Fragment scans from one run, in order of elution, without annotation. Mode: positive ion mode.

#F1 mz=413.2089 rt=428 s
strong (>30%): 377.155 395.183
medium (5-30%): 219.086 243.116 333.209 349.200 351.194 359.158 367.166 393.200

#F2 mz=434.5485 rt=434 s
strong (>30%): 380.314 398.272
medium (5-30%): 338.270 362.264 381.321 399.246 416.226
weak (<5%): 336.308 398.805 417.173

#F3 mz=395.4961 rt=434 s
strong (>30%): 243.137 377.156
medium (5-30%): 291.097 331.164 335.168 337.107 349.156 359.141 376.164 378.202

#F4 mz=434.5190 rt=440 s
strong (>30%): 380.273 398.235 416.253
medium (5-30%): 326.237 338.247 381.257 389.154 399.215 405.196 417.124

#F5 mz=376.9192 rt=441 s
strong (>30%): 329.165 331.184 333.175 347.146 357.126 359.143
medium (5-30%): 315.151 319.155 341.144 358.147

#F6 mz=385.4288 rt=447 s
strong (>30%): 367.233
medium (5-30%): 215.121 337.242 339.243 349.249 350.236 368.206
weak (<5%): 201.053 225.169 231.144

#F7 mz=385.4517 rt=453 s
strong (>30%): 367.211
medium (5-30%): 231.150 255.181 337.259 339.251 340.228 349.239 350.218 366.244 368.238

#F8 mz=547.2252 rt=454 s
strong (>30%): 385.232
medium (5-30%): 360.004 367.196 386.238 420.000 421.031 422.040 529.186
weak (<5%): 361.997 487.022

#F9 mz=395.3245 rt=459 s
strong (>30%): 243.170 291.138 307.206 331.178 335.196 349.173 359.170 377.173
medium (5-30%): 289.122 317.139

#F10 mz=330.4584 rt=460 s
strong (>30%): 266.209 284.231 312.244
medium (5-30%): 241.240 267.197 285.214 313.292

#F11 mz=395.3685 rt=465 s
strong (>30%): 243.097 331.166 335.129 337.138 349.171 359.165 377.170
medium (5-30%): 225.121 291.091 307.165

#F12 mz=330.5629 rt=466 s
strong (>30%): 266.209 284.253 313.146
medium (5-30%): 259.191 261.093 273.168 275.103 303.166 312.205 314.226

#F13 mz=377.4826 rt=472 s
strong (>30%): 225.077 317.179 331.173 335.162 359.168
medium (5-30%): 332.191 333.181 341.135 349.205 360.193

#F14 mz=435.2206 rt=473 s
strong (>30%): 391.182 417.180
medium (5-30%): 373.190 389.184 392.194 415.218 418.154

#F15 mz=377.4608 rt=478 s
strong (>30%): 331.214 359.157
medium (5-30%): 275.112 317.135 332.208 333.172 335.200 341.174 349.164 360.138

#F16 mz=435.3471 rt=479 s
strong (>30%): 375.165 391.173
medium (5-30%): 373.189 389.159 392.171 417.186 419.176
weak (<5%): 374.163 393.181 418.169

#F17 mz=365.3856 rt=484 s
strong (>30%): 279.155 347.195
medium (5-30%): 223.176 243.106 305.169 319.204 321.104 329.194 337.212 348.233

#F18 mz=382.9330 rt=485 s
strong (>30%): 363.195 365.215
medium (5-30%): 229.169 243.117 303.152 321.189 335.144 337.149 345.147 364.142

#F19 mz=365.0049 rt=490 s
strong (>30%): 121.082 157.086 225.153 243.134 277.068 303.231 317.147 335.216 345.165 347.173

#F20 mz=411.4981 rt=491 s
strong (>30%): 375.185 393.162
medium (5-30%): 227.098 271.150 333.161 347.172 351.137 365.168 376.149 394.167

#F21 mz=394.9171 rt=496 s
strong (>30%): 225.120 243.089 333.166 349.228 375.161 377.142
medium (5-30%): 244.118 305.154 331.163 359.202

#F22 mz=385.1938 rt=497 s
strong (>30%): 349.190 367.220
medium (5-30%): 185.171 201.161 213.147 215.172 231.164 321.231 339.222 368.245

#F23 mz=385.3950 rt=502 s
strong (>30%): 349.200 367.212
medium (5-30%): 201.155 213.117 215.147 231.097 321.242 339.229 350.198 368.238

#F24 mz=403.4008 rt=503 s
strong (>30%): 367.233 385.210
medium (5-30%): 201.120 337.199 339.272 349.237 350.139 368.212 386.233
weak (<5%): 217.140

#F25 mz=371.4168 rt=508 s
strong (>30%): 241.163 307.156 335.181 353.178
medium (5-30%): 197.161 242.155 308.168 317.157 336.159 354.131

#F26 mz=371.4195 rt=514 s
strong (>30%): 241.138 307.180 335.161 353.151
medium (5-30%): 237.156 242.145 308.174 317.191 336.166 354.145

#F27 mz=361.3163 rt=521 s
strong (>30%): 301.157 315.184 319.213 333.221 342.116 343.137
medium (5-30%): 302.163 303.176 316.192 325.218

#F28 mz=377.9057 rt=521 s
strong (>30%): 331.202 359.131
medium (5-30%): 279.154 299.202 315.203 317.195 319.176 332.176 341.139 360.162

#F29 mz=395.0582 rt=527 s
strong (>30%): 199.097 225.129 243.119 377.170
medium (5-30%): 226.147 239.127 255.128 309.135 331.184 359.159

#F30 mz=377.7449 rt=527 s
strong (>30%): 331.164 359.157
medium (5-30%): 255.070 317.107 319.144 332.228 333.228 341.149 360.157 361.171

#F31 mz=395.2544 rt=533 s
strong (>30%): 225.110 243.080 331.180 377.163
medium (5-30%): 199.119 291.169 319.130 332.153 359.168 378.125

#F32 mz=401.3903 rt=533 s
strong (>30%): 229.157 365.221 383.209
medium (5-30%): 230.127 249.115 285.142 366.214 380.812 381.156 384.239

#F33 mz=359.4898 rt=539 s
strong (>30%): 331.165 341.166
medium (5-30%): 285.130 287.095 299.223 313.122 314.112 317.144 332.153 342.147

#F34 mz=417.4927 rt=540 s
strong (>30%): 373.160
medium (5-30%): 374.179 399.156
weak (<5%): 375.204

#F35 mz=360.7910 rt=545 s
strong (>30%): 275.115 343.142
medium (5-30%): 201.113 239.122 247.101 276.125 287.098 315.169 319.141 333.207

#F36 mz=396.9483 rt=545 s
strong (>30%): 245.126 333.216 361.171 379.189
medium (5-30%): 135.081 293.164 334.254 339.246 351.179 380.227

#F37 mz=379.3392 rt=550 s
strong (>30%): 293.128 337.197 361.188
medium (5-30%): 275.122 294.109 319.173 333.195 338.207 343.159 362.156

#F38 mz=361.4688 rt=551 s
strong (>30%): 275.094 343.180
medium (5-30%): 201.135 239.124 276.121 301.166 315.202 319.199 333.198 334.158

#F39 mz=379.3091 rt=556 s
strong (>30%): 275.126 293.145 361.188
medium (5-30%): 294.143 319.149 331.198 333.185 337.174 359.152 362.155

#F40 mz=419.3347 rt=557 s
strong (>30%): 375.206
medium (5-30%): 184.071 267.102 268.116 269.138 373.179 376.195 400.186

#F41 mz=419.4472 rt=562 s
strong (>30%): 184.057 267.096 268.095 269.099 375.191
medium (5-30%): 185.039 197.102 211.089 270.109 376.156

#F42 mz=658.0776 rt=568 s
strong (>30%): 379.168 414.123 415.125
medium (5-30%): 245.130 361.110 377.183 380.206 396.160 600.156 640.231

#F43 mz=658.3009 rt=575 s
strong (>30%): 331.151 361.223 377.135 379.192 414.115 415.177 640.270
medium (5-30%): 315.130 333.216 359.168

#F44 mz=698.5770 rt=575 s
strong (>30%): 419.193 441.117 452.148 454.129 586.340 587.413
medium (5-30%): 302.054 417.205 421.207 453.165

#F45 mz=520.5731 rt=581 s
strong (>30%): 184.059 502.295
medium (5-30%): 185.052 503.254

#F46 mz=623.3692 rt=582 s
strong (>30%): 369.130 423.171 477.206 495.186 551.185 569.147
medium (5-30%): 424.195 441.170 552.220 570.181

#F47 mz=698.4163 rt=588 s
strong (>30%): 400.166 419.172 452.102
medium (5-30%): 268.082 269.093 302.138 417.155 453.146 454.135 648.239

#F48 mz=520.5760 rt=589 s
strong (>30%): 502.276 503.286
medium (5-30%): 184.063

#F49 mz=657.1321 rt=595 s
strong (>30%): 331.194 359.155 377.175 414.154 638.226
medium (5-30%): 313.148 332.163 341.156 378.215 600.163

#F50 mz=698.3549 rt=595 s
strong (>30%): 400.162 401.185 402.162 419.192 577.176 606.213 648.198 650.309
medium (5-30%): 305.054 651.232

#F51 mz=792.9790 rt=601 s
strong (>30%): 715.316 755.348 773.336 774.368 775.372
medium (5-30%): 379.212 697.311 734.379 737.386 757.365

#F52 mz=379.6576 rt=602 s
strong (>30%): 361.187
medium (5-30%): 275.125 293.106 317.172 319.178 321.170 333.234 343.220 360.153 362.158

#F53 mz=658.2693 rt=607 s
strong (>30%): 379.149 414.110 415.106
medium (5-30%): 209.100 275.064 333.179 351.176 361.148 380.208 600.174

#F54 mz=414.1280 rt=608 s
strong (>30%): 135.080 394.292 395.252
medium (5-30%): 282.150 355.230 361.184 367.164 380.224 396.194 397.173

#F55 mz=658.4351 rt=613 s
strong (>30%): 379.211 414.074
medium (5-30%): 293.179 333.217 351.239 361.160 380.157 638.412 640.156 641.208

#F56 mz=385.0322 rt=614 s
strong (>30%): 315.157 365.190 367.210
medium (5-30%): 217.173 257.203 271.224 321.194 339.184 349.197 368.238

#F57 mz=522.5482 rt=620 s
strong (>30%): 184.056 504.304
medium (5-30%): 505.311 506.342
weak (<5%): 185.028

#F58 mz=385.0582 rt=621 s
strong (>30%): 215.110 365.211 366.231 367.232
medium (5-30%): 231.140 315.177 325.154 337.180 339.237 349.191

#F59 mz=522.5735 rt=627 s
strong (>30%): 184.052 439.131 504.299 505.287
medium (5-30%): 395.345 397.148 441.157 482.134 503.278 506.300

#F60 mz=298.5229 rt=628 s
strong (>30%): 149.178 161.116 227.064 238.022 239.061 241.209 245.241 251.192 269.033 281.048

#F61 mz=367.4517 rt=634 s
strong (>30%): 227.158 229.176 321.261 349.194
medium (5-30%): 187.134 225.199 228.203 253.186 307.185 322.228

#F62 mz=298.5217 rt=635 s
strong (>30%): 135.178 203.015 209.052 251.141 252.015 269.124 271.114 279.128 280.209 289.055

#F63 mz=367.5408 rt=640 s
strong (>30%): 227.148 229.185 307.214 321.218 349.216
medium (5-30%): 187.153 225.147 228.137 253.182 311.185

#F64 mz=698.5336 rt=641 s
strong (>30%): 402.185 650.262 680.401 681.491
medium (5-30%): 403.175 419.204 528.397 529.400 606.081 651.173

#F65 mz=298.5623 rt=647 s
strong (>30%): 195.053 211.022 270.273 271.179 279.307
medium (5-30%): 239.115

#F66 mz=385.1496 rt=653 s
strong (>30%): 321.221 324.351 339.236 365.199 367.223
medium (5-30%): 213.099 227.192 255.113 315.189 325.322

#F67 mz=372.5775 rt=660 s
strong (>30%): 120.112 328.355 353.262
medium (5-30%): 146.897 296.269 329.362 335.251 354.225 355.155 355.332

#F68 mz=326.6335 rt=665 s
strong (>30%): 186.206 307.221
medium (5-30%): 187.190 308.212
weak (<5%): 184.157 265.218

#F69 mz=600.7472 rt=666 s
strong (>30%): 546.468 547.501 564.465 565.448 582.450
medium (5-30%): 548.506 566.551 581.401 583.428
weak (<5%): 536.523

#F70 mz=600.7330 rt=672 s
strong (>30%): 546.469 547.418 564.515 565.476 582.435 583.372
medium (5-30%): 566.421 581.437 582.986 584.288

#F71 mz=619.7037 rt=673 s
strong (>30%): 499.303
medium (5-30%): 500.295 539.278

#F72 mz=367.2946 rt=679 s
strong (>30%): 213.100 215.131 227.181 267.208 268.178 319.223 321.209 322.258 347.181 349.203

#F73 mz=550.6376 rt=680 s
strong (>30%): 236.060
medium (5-30%): 237.163 238.044 272.010 294.115 295.074 448.216 456.084 532.209
weak (<5%): 389.147

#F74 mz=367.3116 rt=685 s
strong (>30%): 227.170 229.191 321.219
medium (5-30%): 157.138 187.120 225.161 228.150 251.137 253.185 349.214

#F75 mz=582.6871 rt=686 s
strong (>30%): 546.445 547.483 564.414
medium (5-30%): 548.480 565.443

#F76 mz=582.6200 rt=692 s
strong (>30%): 546.495 562.495 563.457 564.423
medium (5-30%): 535.505 547.461 565.394

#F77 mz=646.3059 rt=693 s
strong (>30%): 213.108 215.139 321.205 349.156 574.311 628.203 629.282
medium (5-30%): 367.202 414.084 467.235

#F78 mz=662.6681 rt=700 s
strong (>30%): 336.134 449.201 549.221
medium (5-30%): 218.138 337.112 354.166 450.221 550.217 550.402 645.363

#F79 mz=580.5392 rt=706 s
strong (>30%): 533.323 546.495 562.457 563.389
medium (5-30%): 301.185 534.450 551.274 552.298 561.254 564.406

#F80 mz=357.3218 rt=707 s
strong (>30%): 203.166 299.242 339.261
medium (5-30%): 149.147 163.160 189.178 217.167 229.165 243.179 247.182

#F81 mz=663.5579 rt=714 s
strong (>30%): 543.318 545.272 567.409 607.295 615.259 644.197 644.498 645.283 646.354 647.331

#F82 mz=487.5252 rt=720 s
strong (>30%): 441.185 442.212 452.437 468.355 469.244 470.408
medium (5-30%): 285.084 386.147 450.116 476.303

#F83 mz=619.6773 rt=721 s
strong (>30%): 499.335 511.188 528.243 560.245 572.233 600.305 601.417 602.188 603.319
medium (5-30%): 473.338

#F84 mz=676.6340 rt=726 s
strong (>30%): 336.151 350.166 549.261 563.247
medium (5-30%): 218.100 337.145 351.164 449.180 463.237 564.238

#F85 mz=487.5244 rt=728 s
strong (>30%): 442.230 444.294 445.177 447.173 468.302 469.262 470.147 470.395
medium (5-30%): 443.276 468.471

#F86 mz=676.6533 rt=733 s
strong (>30%): 336.155 463.197 563.273
medium (5-30%): 350.195 549.236 564.278 631.324 657.278 658.382 659.438

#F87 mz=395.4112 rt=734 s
strong (>30%): 269.187 293.159 311.195 377.289
medium (5-30%): 251.135 307.177 312.161 325.223 335.194 378.275

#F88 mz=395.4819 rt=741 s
strong (>30%): 307.167 377.287
medium (5-30%): 229.042 269.161 293.092 308.117 311.194 335.186 349.198 378.413

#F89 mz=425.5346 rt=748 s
strong (>30%): 406.228 407.253
medium (5-30%): 189.017 231.046 283.138 284.339 310.104 355.159 364.254 408.209

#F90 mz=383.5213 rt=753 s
strong (>30%): 123.009 179.077 203.136 219.127 229.197 241.173 261.144 275.118
medium (5-30%): 167.013 309.162

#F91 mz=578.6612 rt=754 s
strong (>30%): 488.225 532.232
medium (5-30%): 227.066 228.003 393.165 433.267 459.210 531.183 560.472 562.351

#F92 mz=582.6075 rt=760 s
strong (>30%): 213.994 302.041
medium (5-30%): 226.968 228.082 270.984 284.041 303.060 461.246 488.216 534.185

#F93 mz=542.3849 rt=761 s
strong (>30%): 161.078 245.231 248.016 263.217
medium (5-30%): 178.041 208.054 261.260 264.072 492.254 524.317

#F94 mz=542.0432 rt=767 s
strong (>30%): 161.052 243.182 248.004 261.178
medium (5-30%): 173.157 178.068 246.053 259.163 262.215 282.056

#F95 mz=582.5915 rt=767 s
strong (>30%): 271.068 302.051 308.206 371.196 532.149 563.466 564.338 565.377 566.387 566.673

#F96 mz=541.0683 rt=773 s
strong (>30%): 161.059 245.201 248.016 261.194 263.182 280.040 521.386 522.451 523.291 524.357

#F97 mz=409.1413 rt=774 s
strong (>30%): 267.157 283.132 284.150 285.129 389.268 391.261
medium (5-30%): 209.165 243.124 351.236 365.211

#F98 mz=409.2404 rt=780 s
strong (>30%): 267.076 284.134 285.133 365.228 391.251
medium (5-30%): 223.109 227.138 321.153 389.291 392.244

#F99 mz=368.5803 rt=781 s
strong (>30%): 227.140 229.055 237.085 241.137 284.204 307.133 321.224 322.309 324.346 349.266

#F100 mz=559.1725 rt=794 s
strong (>30%): 439.330 440.336
medium (5-30%): 302.073 441.331 479.368 480.282

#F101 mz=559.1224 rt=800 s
strong (>30%): 439.324
medium (5-30%): 302.052 440.307 479.300
weak (<5%): 213.849 228.054 230.123 271.102

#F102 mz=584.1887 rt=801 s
strong (>30%): 302.072 490.277 533.180 534.212 564.252 565.226
medium (5-30%): 228.037 271.049 491.250 535.278

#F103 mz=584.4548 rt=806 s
strong (>30%): 270.968 302.030 491.215 566.391 567.407
medium (5-30%): 214.066 230.072 548.377 564.511 565.290

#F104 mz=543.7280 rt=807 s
strong (>30%): 161.023 178.036 208.044 248.043 249.079 263.138
medium (5-30%): 202.059 230.026 245.182 265.260

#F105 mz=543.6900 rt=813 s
strong (>30%): 161.033 178.083 248.046
medium (5-30%): 208.020 245.190 263.239 264.169 524.220 525.283 526.270

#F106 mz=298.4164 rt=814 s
strong (>30%): 102.139 137.077 142.147 185.107 213.136 215.265 241.130 251.200 278.337 279.127

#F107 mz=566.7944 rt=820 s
strong (>30%): 341.271 387.246 387.715 388.217 548.476 549.485
medium (5-30%): 342.352 388.696 389.196 507.271

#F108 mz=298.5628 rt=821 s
strong (>30%): 111.064 131.147 173.120 189.140 200.176 227.064 238.959 250.272 263.084 268.239

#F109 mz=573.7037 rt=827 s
strong (>30%): 306.219 313.078 418.710 455.514 508.459 529.320 535.387 536.319 554.464 556.898

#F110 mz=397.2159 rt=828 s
strong (>30%): 269.193 293.189 311.226 377.267 378.282
medium (5-30%): 251.098 271.174 307.114 312.136 325.244

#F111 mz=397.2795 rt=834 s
strong (>30%): 269.121 311.203 377.156
medium (5-30%): 271.136 293.191 307.234 312.131 348.379 378.055 378.440

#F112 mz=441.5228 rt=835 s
strong (>30%): 135.124 177.147 189.097 191.156 215.059 233.119 235.117 267.139 287.200 423.332

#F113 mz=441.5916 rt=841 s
strong (>30%): 187.048 345.242 395.250 422.300 423.289 424.391
medium (5-30%): 201.163 229.195 245.191 261.078

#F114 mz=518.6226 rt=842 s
strong (>30%): 161.062 248.022
medium (5-30%): 178.077 208.090 239.204 249.041
weak (<5%): 202.087 220.082 231.054

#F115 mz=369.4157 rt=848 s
strong (>30%): 227.165 229.182 245.173 269.252 270.236 271.190 309.237 323.209 324.256 351.217

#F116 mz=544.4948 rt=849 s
strong (>30%): 161.048 178.076 248.017 265.251
medium (5-30%): 186.108 208.057 220.100 230.093 247.158 249.012

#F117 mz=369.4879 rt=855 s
strong (>30%): 227.153 245.069 255.152 269.221 270.200 309.233 323.240 324.221 351.225
medium (5-30%): 133.074

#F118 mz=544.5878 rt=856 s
strong (>30%): 161.025 178.117 248.012 525.295 527.336
medium (5-30%): 249.066 265.287 497.272 500.271 526.310

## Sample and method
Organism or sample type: Fungi
Acquired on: amaZon X
Preparation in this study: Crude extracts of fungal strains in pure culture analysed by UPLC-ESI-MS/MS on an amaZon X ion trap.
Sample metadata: setting: root endosphere isolate; material: crude extract of pure fungal culture; method: UPLC-ESI-MS/MS, amaZon X
Data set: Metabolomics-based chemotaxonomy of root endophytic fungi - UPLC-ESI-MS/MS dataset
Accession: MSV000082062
